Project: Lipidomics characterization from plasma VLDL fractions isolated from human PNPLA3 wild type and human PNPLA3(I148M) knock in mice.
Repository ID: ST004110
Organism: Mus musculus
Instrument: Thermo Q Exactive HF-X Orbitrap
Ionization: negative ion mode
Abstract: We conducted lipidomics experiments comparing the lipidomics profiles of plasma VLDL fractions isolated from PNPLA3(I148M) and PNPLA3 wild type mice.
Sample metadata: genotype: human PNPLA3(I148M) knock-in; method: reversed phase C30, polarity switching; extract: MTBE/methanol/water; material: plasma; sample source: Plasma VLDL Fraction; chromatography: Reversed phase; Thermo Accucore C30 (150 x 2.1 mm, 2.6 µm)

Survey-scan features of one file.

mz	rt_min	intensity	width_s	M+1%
325.1844	8.60	8.1e4	30	-
249.2140	8.60	6.3e4	7	-
212.9789	8.61	1.0e5	63	-
248.8950	8.63	1.3e5	4	-
248.7304	8.63	1.0e5	19	-
294.9538	8.63	6.1e4	7	-
486.9519	8.64	8.8e4	12	-
616.8703	8.66	7.2e4	27	-
201.0988	8.67	7.8e4	22	-
301.5253	8.67	6.1e4	10	-
243.0603	8.69	6.6e4	48	-
359.1079	8.70	8.7e4	39	-
299.0978	8.72	5.6e4	4	-
542.8535	8.72	4.3e4	12	-
367.1349	8.73	6.7e4	16	-
249.9636	8.78	9.8e4	9	-
248.8278	8.79	1.1e5	58	-
339.9044	8.79	6.5e4	11	-
212.9646	8.81	6.1e4	11	-
814.6019	8.81	5.5e4	4	-
472.9359	8.82	9.0e4	36	-
736.5211	8.82	8.6e4	6	-
556.8726	8.82	5.3e4	4	-
372.1138	8.84	9.1e4	65	-
403.0934	8.84	6.1e4	8	-
330.1117	8.85	7.5e4	28	-
219.0983	8.86	6.8e4	17	-
249.1164	8.88	1.1e5	18	-
384.9480	8.88	6.1e4	7	-
301.5270	8.89	6.2e4	11	-
249.9640	8.91	7.6e4	7	-
590.8968	8.91	7.5e4	4	-
325.1843	8.92	7.9e4	9	-
253.1448	8.92	5.9e4	6	-
466.9449	8.92	5.2e4	5	-
362.9417	8.94	7.2e4	12	-
294.9537	8.94	6.5e4	9	-
458.8946	8.94	6.1e4	35	-
311.1691	8.95	8.0e4	36	-
224.8967	8.97	1.3e5	38	-
582.8811	8.97	6.0e4	9	-
735.5812	8.98	5.9e4	5	-
245.9889	8.98	5.7e4	7	-
838.9479	9.00	1.0e5	17	-
384.9485	9.00	5.7e4	19	-
376.0676	9.00	5.1e4	12	-
247.7951	9.03	9.3e4	40	-
248.7298	9.04	8.2e4	14	-
393.9437	9.06	5.4e4	13	-
658.8195	9.07	9.6e4	10	-
638.8128	9.07	5.7e4	9	-
602.8537	9.09	7.9e4	9	-
514.9219	9.10	7.1e4	12	-
249.0097	9.12	1.7e5	7	-
359.1080	9.12	7.8e4	18	-
244.1138	9.12	7.5e4	11	-
588.8359	9.12	5.0e4	8	-
262.9894	9.13	1.2e5	27	-
212.9648	9.13	7.1e4	10	-
249.1183	9.15	9.2e4	19	-
838.9483	9.15	7.0e4	6	-
343.1241	9.15	6.7e4	19	-
466.9445	9.15	6.5e4	12	-
508.8929	9.15	5.9e4	10	-
456.8975	9.16	7.0e4	15	-
369.1027	9.16	5.7e4	7	-
249.9639	9.19	8.1e4	16	-
534.9312	9.19	6.6e4	27	-
688.9575	9.19	6.1e4	22	-
267.0679	9.23	8.4e4	10	-
231.0482	9.23	5.8e4	12	-
250.1598	9.25	1.0e5	133	-
301.5275	9.26	6.3e4	15	-
219.0984	9.29	7.4e4	28	-
367.1351	9.29	6.4e4	27	-
250.9805	9.31	8.6e4	47	-
244.1138	9.32	8.0e4	7	-
346.9973	9.32	7.3e4	92	-
610.8427	9.32	7.0e4	20	-
339.9044	9.34	8.5e4	18	-
353.9545	9.34	6.0e4	7	-
582.9093	9.35	8.6e4	27	-
304.9145	9.35	7.2e4	8	-
248.9370	9.38	1.6e5	15	-
248.8302	9.38	1.1e5	13	-
325.1844	9.38	9.4e4	49	-
249.9638	9.38	8.8e4	8	-
688.7887	9.41	7.1e4	5	-
212.9647	9.41	6.8e4	8	-
229.1083	9.41	4.3e4	5	-
253.1448	9.44	6.6e4	27	-
350.8675	9.46	2.0e5	8	-
814.6019	9.46	6.4e4	10	-
314.9092	9.47	1.2e5	17	-
249.0517	9.49	1.3e5	4	-
540.9237	9.50	9.4e4	11	-
652.8291	9.50	7.9e4	35	-
472.9360	9.50	7.2e4	24	-
249.9640	9.51	1.0e5	5	-
353.9544	9.53	6.0e4	7	-
224.8990	9.54	1.4e5	33	-
243.0605	9.54	8.2e4	44	-
236.9298	9.56	1.0e5	19	-
542.8535	9.56	5.3e4	9	-
582.8822	9.57	5.4e4	5	-
415.9249	9.59	5.2e4	6	-
249.0232	9.60	1.4e5	46	-
582.9086	9.62	8.4e4	7	-
334.0264	9.62	7.9e4	7	-
642.8073	9.62	7.5e4	20	-
224.8992	9.65	1.2e5	12	-
299.0978	9.65	7.7e4	12	-
231.0485	9.65	5.5e4	10	-
280.0896	9.66	7.8e4	12	-
248.8264	9.68	9.4e4	14	-
838.9479	9.68	9.1e4	33	-
624.8584	9.68	8.1e4	10	-
372.1139	9.68	7.4e4	6	-
540.8577	9.69	8.3e4	28	-
367.1352	9.69	5.8e4	5	-
616.8706	9.69	5.3e4	12	-
249.1179	9.71	1.1e5	28	-
384.9485	9.71	6.5e4	20	-
362.8757	9.72	6.3e4	8	-
756.9456	9.74	6.8e4	19	-
212.9647	9.75	5.3e4	9	-
248.9363	9.77	1.4e5	5	-
552.9428	9.78	5.5e4	12	-
249.9638	9.80	8.5e4	10	-
362.9416	9.80	6.2e4	4	-
726.6456	9.81	1.0e5	14	-
227.0280	9.81	6.7e4	18	-
247.7953	9.82	8.2e4	76	-
244.1137	9.82	7.9e4	28	-
353.9547	9.85	8.0e4	36	-
582.8823	9.85	6.5e4	11	-
242.1765	9.88	8.6e4	35	-
301.5250	9.88	6.5e4	41	-
339.9044	9.91	7.0e4	10	-
267.0679	9.93	6.0e4	6	-
838.9482	9.94	9.1e4	13	-
550.8804	9.94	7.3e4	16	-
369.1027	9.94	5.0e4	5	-
403.0933	9.96	8.9e4	21	-
747.6175	9.96	8.5e4	38	-
372.1273	9.97	7.3e4	13	-
250.9804	9.99	8.7e4	43	-
688.9580	10.00	7.2e4	19	-
249.9638	10.00	7.1e4	5	-
280.0898	10.02	6.7e4	10	-
304.9143	10.02	5.6e4	5	-
466.9445	10.02	4.9e4	4	-
456.8983	10.02	4.6e4	10	-
384.9484	10.03	7.3e4	6	-
311.1690	10.05	9.7e4	27	-
212.9649	10.05	7.9e4	11	-
540.8581	10.06	9.1e4	9	-
550.8805	10.06	8.5e4	18	-
576.8825	10.06	5.7e4	7	-
294.9539	10.06	5.5e4	4	-
357.0644	10.06	4.6e4	6	-
362.8759	10.08	6.4e4	9	-
242.1765	10.09	6.4e4	6	-
562.8742	10.10	1.0e5	12	-
550.9449	10.10	9.3e4	18	-
249.9638	10.10	7.8e4	7	-
249.1165	10.12	8.0e4	17	-
346.9974	10.13	8.7e4	38	-
325.1844	10.15	8.1e4	18	-
350.8676	10.16	1.7e5	5	-
314.9091	10.16	1.0e5	12	-
267.0679	10.16	8.5e4	22	-
472.9357	10.16	7.6e4	31	-
224.8973	10.18	1.4e5	41	-
249.9638	10.18	9.0e4	4	-
343.1241	10.18	8.1e4	35	-
245.9889	10.18	6.9e4	7	-
536.8639	10.19	8.6e4	15	-
640.8099	10.19	8.0e4	30	-
838.9483	10.19	7.7e4	45	-
610.8429	10.19	7.6e4	24	-
294.9537	10.21	8.3e4	10	-
367.1353	10.21	7.1e4	24	-
542.8533	10.21	4.7e4	8	-
242.1765	10.24	8.8e4	18	-
602.8538	10.25	5.4e4	10	-
249.0097	10.28	1.4e5	4	-
384.9482	10.28	7.2e4	12	-
248.9370	10.30	1.3e5	6	-
769.5721	10.30	9.1e4	21	69
652.8288	10.33	9.8e4	52	-
317.0968	10.33	5.4e4	8	-
249.9637	10.34	9.4e4	16	-
562.8745	10.36	9.7e4	4	-
325.1844	10.37	7.4e4	9	-
304.9143	10.38	7.7e4	16	-
230.0415	10.40	6.2e4	10	-
249.9640	10.41	7.4e4	6	-
500.9064	10.41	6.5e4	10	-
681.6150	10.41	5.4e4	4	-
334.0267	10.41	5.3e4	11	-
814.6023	10.41	5.1e4	6	-
550.8802	10.44	9.9e4	9	-
330.1120	10.44	8.8e4	15	-
316.9601	10.44	5.7e4	4	-
372.1139	10.46	1.1e5	83	-
248.8302	10.46	1.1e5	27	-
747.6177	10.46	7.7e4	29	-
369.1031	10.46	7.1e4	6	-
372.1276	10.46	6.4e4	6	-
314.9092	10.46	6.3e4	7	-
586.8382	10.47	5.4e4	5	-
287.0693	10.47	5.4e4	21	-
357.0641	10.53	5.7e4	6	-
658.8194	10.53	5.7e4	11	-
845.5896	10.55	1.0e5	9	-
568.8926	10.55	1.0e5	67	-
330.1119	10.55	8.8e4	6	-
384.9484	10.55	8.2e4	18	-
209.1545	10.55	5.8e4	8	-
250.9805	10.56	7.8e4	11	-
769.5730	10.58	1.0e5	15	-
536.8639	10.58	8.6e4	27	-
500.9065	10.58	6.5e4	6	-
248.7297	10.59	1.2e5	21	-
249.2139	10.59	1.1e5	12	-
582.8816	10.59	7.6e4	22	-
227.0280	10.59	7.2e4	19	-
415.9250	10.61	6.1e4	27	-
325.1842	10.62	5.4e4	5	-
446.9065	10.65	1.3e5	12	-
248.8296	10.65	1.1e5	27	-
267.0679	10.65	9.1e4	13	-
249.9638	10.65	8.2e4	4	-
224.8913	10.67	1.3e5	5	-
343.1242	10.67	1.0e5	18	-
688.9574	10.67	7.7e4	20	-
294.9539	10.67	7.3e4	35	-
616.8708	10.67	7.2e4	27	-
301.5246	10.69	7.5e4	4	-
642.8072	10.69	7.3e4	12	-
346.9973	10.72	9.2e4	31	-
304.9144	10.72	8.5e4	12	-
248.8263	10.72	8.0e4	9	-
362.9414	10.72	7.6e4	26	-
727.6003	10.72	6.8e4	8	-
372.1273	10.72	5.9e4	24	-
735.5818	10.72	4.5e4	4	-
362.8761	10.74	8.1e4	14	-
253.1448	10.74	7.4e4	8	-
249.9638	10.75	9.3e4	7	-
339.9047	10.75	7.0e4	12	-
212.9648	10.75	6.3e4	17	-
367.1350	10.77	9.7e4	6	-
237.0756	10.77	7.3e4	6	-
514.9210	10.77	7.1e4	11	-
455.1519	10.77	6.3e4	6	-
540.8574	10.78	9.8e4	39	-
219.0983	10.78	6.2e4	19	-
624.8599	10.80	8.1e4	62	-
325.1843	10.83	9.0e4	13	-
466.9442	10.83	6.6e4	7	-
726.6456	10.84	9.5e4	35	-
299.0980	10.84	8.1e4	13	-
224.8948	10.87	1.4e5	29	-
249.9638	10.87	8.9e4	4	-
229.0497	10.87	8.5e4	10	-
248.7288	10.89	9.1e4	4	-
640.8095	10.89	8.2e4	23	-
330.1118	10.89	7.8e4	21	-
249.9638	10.90	8.6e4	6	-
439.4159	10.90	7.7e4	11	-
756.9448	10.90	5.4e4	12	-
384.9483	10.92	7.8e4	19	-
658.8194	10.92	6.7e4	11	-
814.6011	10.93	8.9e4	23	-
638.8133	10.93	5.3e4	6	-
367.1348	10.95	6.8e4	8	-
845.5901	10.96	1.4e5	9	-
353.9547	10.96	9.1e4	62	-
219.0983	10.96	5.8e4	7	-
652.8290	10.97	8.7e4	11	-
727.6013	10.97	8.1e4	14	-
456.8978	10.97	5.8e4	12	-
229.0508	10.99	8.2e4	11	-
482.9575	10.99	7.9e4	44	-
514.9207	10.99	4.8e4	5	-
242.1765	11.00	1.1e5	62	-
500.9064	11.00	7.2e4	15	-
245.9889	11.00	6.2e4	7	-
247.7952	11.02	8.9e4	55	-
249.9639	11.02	8.5e4	5	-
550.8805	11.03	7.5e4	33	-
610.8428	11.03	5.5e4	6	-
249.1178	11.06	1.0e5	37	-
325.1844	11.06	8.7e4	11	-
248.7300	11.06	8.0e4	6	-
362.9417	11.06	6.5e4	17	-
552.9427	11.06	6.1e4	11	-
350.8675	11.09	2.1e5	5	-
250.1597	11.09	9.8e4	85	-
536.8638	11.11	8.5e4	30	-
582.9082	11.11	7.8e4	32	-
287.0694	11.11	6.2e4	5	-
231.0481	11.11	5.5e4	8	-
550.9447	11.14	7.1e4	12	-
466.9446	11.14	5.3e4	8	-
232.9320	11.14	5.0e4	4	-
399.9598	11.15	6.4e4	5	-
278.1110	11.17	5.9e4	11	-
218.0781	11.17	5.5e4	11	-
249.9639	11.18	1.1e5	8	-
443.1516	11.18	5.9e4	4	-
747.6174	11.21	9.1e4	36	-
582.8820	11.21	8.9e4	13	-
500.9062	11.21	7.4e4	11	-
243.0603	11.21	7.0e4	12	-
294.9539	11.21	6.0e4	10	-
304.9144	11.23	7.9e4	5	-
658.8209	11.23	7.8e4	12	-
330.1119	11.24	8.8e4	14	-
280.0897	11.24	7.9e4	21	-
800.5462	11.24	7.8e4	10	-
369.1029	11.24	7.1e4	7	-
346.9977	11.24	7.0e4	9	-
756.9448	11.24	6.4e4	7	-
249.1176	11.27	1.1e5	81	-
249.9638	11.27	1.0e5	8	-
838.9486	11.27	7.7e4	24	-
397.3689	11.27	4.4e4	5	-
311.1690	11.30	8.3e4	40	-
554.8736	11.30	8.3e4	28	-
610.8431	11.30	7.0e4	6	-
287.0692	11.30	6.5e4	8	-
642.8070	11.31	8.8e4	18	-
230.0414	11.31	7.9e4	24	-
652.8286	11.31	7.5e4	17	-
224.8937	11.34	1.4e5	12	-
538.9264	11.36	1.1e5	68	-
735.5815	11.36	6.5e4	9	-
726.6459	11.37	7.6e4	43	-
219.0983	11.39	9.8e4	24	-
287.0692	11.39	5.8e4	11	-
224.8902	11.40	1.3e5	11	-
248.7302	11.40	1.1e5	8	-
552.9428	11.40	7.0e4	6	-
640.8100	11.42	9.1e4	19	-
262.9895	11.45	8.6e4	28	-
248.8305	11.46	1.1e5	21	-
482.9575	11.46	8.8e4	16	-
249.0098	11.48	1.6e5	11	-
311.1691	11.48	7.8e4	15	-
658.8192	11.48	6.7e4	11	-
534.9308	11.48	5.5e4	13	-
562.8743	11.49	1.2e5	7	-
624.8595	11.49	9.1e4	52	-
230.0414	11.49	7.5e4	7	-
231.0481	11.51	5.9e4	9	-
314.9091	11.52	1.0e5	7	-
250.9805	11.52	8.7e4	18	-
236.9298	11.52	8.6e4	12	-
372.1274	11.52	6.6e4	11	-
200.9189	11.52	6.4e4	8	-
550.9450	11.53	7.3e4	19	-
287.0985	11.53	5.5e4	9	-
317.0966	11.55	6.6e4	7	-
212.9648	11.55	6.4e4	14	-
826.5609	11.56	9.7e4	8	-
514.8936	11.58	1.3e5	31	-
735.5821	11.58	7.0e4	10	-
610.8427	11.58	6.5e4	9	-
245.9889	11.58	5.8e4	6	-
294.9538	11.59	7.8e4	30	-
362.8754	11.61	8.3e4	5	-
357.0643	11.62	5.9e4	7	-
267.0679	11.64	1.1e5	51	-
838.9474	11.64	7.7e4	10	-
325.1843	11.64	5.7e4	9	-
224.8933	11.65	1.5e5	18	-
814.6011	11.65	5.3e4	9	-
301.5256	11.65	5.2e4	13	-
652.8283	11.67	6.8e4	7	-
350.8674	11.70	2.2e5	5	-
353.9547	11.70	8.8e4	15	-
236.9299	11.70	8.6e4	7	-
568.8930	11.71	1.1e5	16	-
701.5845	11.71	7.6e4	26	-
443.1511	11.71	7.1e4	11	-
278.1110	11.71	6.4e4	8	-
248.8272	11.73	1.0e5	19	-
590.8985	11.73	4.8e4	9	-
249.2147	11.74	8.9e4	10	-
229.0504	11.76	8.6e4	6	-
482.9575	11.76	5.8e4	10	-
372.1274	11.77	7.4e4	17	-
325.1843	11.77	6.2e4	4	-
237.0757	11.77	5.1e4	10	-
610.8428	11.80	7.7e4	9	-
403.0932	11.82	1.3e5	9	-
536.8637	11.82	7.9e4	18	-
